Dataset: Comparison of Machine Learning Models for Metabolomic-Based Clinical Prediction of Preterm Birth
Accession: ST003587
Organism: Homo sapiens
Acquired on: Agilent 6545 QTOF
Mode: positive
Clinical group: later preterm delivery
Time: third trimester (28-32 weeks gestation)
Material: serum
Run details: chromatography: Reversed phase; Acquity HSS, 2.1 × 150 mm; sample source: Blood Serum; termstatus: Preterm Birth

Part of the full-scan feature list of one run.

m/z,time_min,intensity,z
326.243,2.80,9.6e2,-
164.069,2.81,1.5e3,-
295.128,2.81,1.2e3,-
186.957,2.81,7.7e2,-
169.084,2.81,4.6e2,-
205.095,2.82,9.2e2,-
81.521,2.82,9.1e2,-
185.042,2.82,5.2e2,-
240.084,2.83,1.0e3,-
334.173,2.83,1.7e3,-
224.127,2.84,7.0e2,-
263.080,2.84,5.5e2,-
307.162,2.85,2.2e3,-
185.079,2.85,1.9e3,-
299.159,2.85,1.7e3,1
216.122,2.85,4.6e2,-
147.053,2.85,1.4e3,-
320.157,2.86,2.1e3,-
84.959,2.86,1.9e3,-
140.041,2.87,5.4e2,-
171.063,2.87,2.8e3,-
130.065,2.87,7.4e2,-
212.128,2.87,4.8e2,-
233.033,2.87,4.7e2,-
207.088,2.88,2.4e3,-
224.090,2.88,1.6e3,-
215.089,2.88,1.3e3,-
221.090,2.88,6.5e2,-
123.092,2.89,1.1e3,-
167.068,2.90,3.3e3,-
132.004,2.90,2.6e3,-
217.087,2.90,1.3e3,-
319.139,2.90,1.3e3,-
211.058,2.90,5.2e2,-
230.083,2.90,1.2e3,-
244.154,2.91,2.1e3,1
152.107,2.91,5.6e2,-
277.115,2.92,5.1e2,-
158.003,2.92,1.1e3,-
342.154,2.92,6.0e2,-
302.147,2.93,2.2e3,-
61.007,2.93,9.9e2,-
126.091,2.93,6.9e2,-
243.083,2.94,3.0e3,-
255.084,2.94,5.4e2,-
230.108,2.94,4.7e2,-
164.069,2.94,2.8e3,-
209.079,2.94,1.5e3,-
194.079,2.94,9.5e2,-
328.095,2.94,5.0e2,-
219.054,2.96,1.8e3,-
155.068,2.96,6.7e2,-
133.052,2.96,5.8e2,-
117.039,2.96,1.1e3,-
305.065,2.96,7.3e2,-
290.158,2.96,5.6e2,-
107.542,2.96,5.2e2,-
279.075,2.97,1.2e3,-
87.028,2.97,5.5e2,-
116.070,2.97,2.8e3,-
181.047,2.97,1.1e3,-
108.081,2.98,1.1e3,-
230.175,2.98,6.1e2,-
125.107,2.98,3.4e3,-
264.614,2.98,5.5e2,-
273.094,2.99,2.4e3,-
228.120,2.99,2.3e3,-
176.069,2.99,5.7e2,-
269.974,2.99,4.8e2,-
158.154,2.99,4.6e2,-
395.178,3.01,1.7e3,1
180.064,3.01,6.6e2,-
231.084,3.01,1.6e3,-
147.031,3.01,1.1e3,-
111.044,3.02,4.6e2,-
185.042,3.02,2.8e3,-
437.311,3.02,1.9e3,1
223.107,3.02,5.5e2,-
289.125,3.03,1.2e3,-
305.120,3.03,1.0e3,-
309.142,3.03,6.8e2,-
380.094,3.03,3.1e3,1
173.079,3.03,8.7e2,-
210.074,3.03,4.6e2,-
198.534,3.04,6.7e2,-
232.154,3.05,3.2e3,1
226.105,3.05,2.7e3,-
291.131,3.05,5.6e2,-
338.120,3.05,4.8e2,-
150.091,3.05,4.7e2,-
167.068,3.06,2.2e3,-
572.340,3.06,1.2e3,1
241.104,3.06,4.9e2,-
254.099,3.06,1.1e3,-
238.107,3.06,7.5e2,-
387.199,3.06,5.8e2,-
303.140,3.07,5.6e2,-
171.099,3.07,3.0e3,-
176.074,3.07,2.2e3,-
351.151,3.07,8.1e2,-
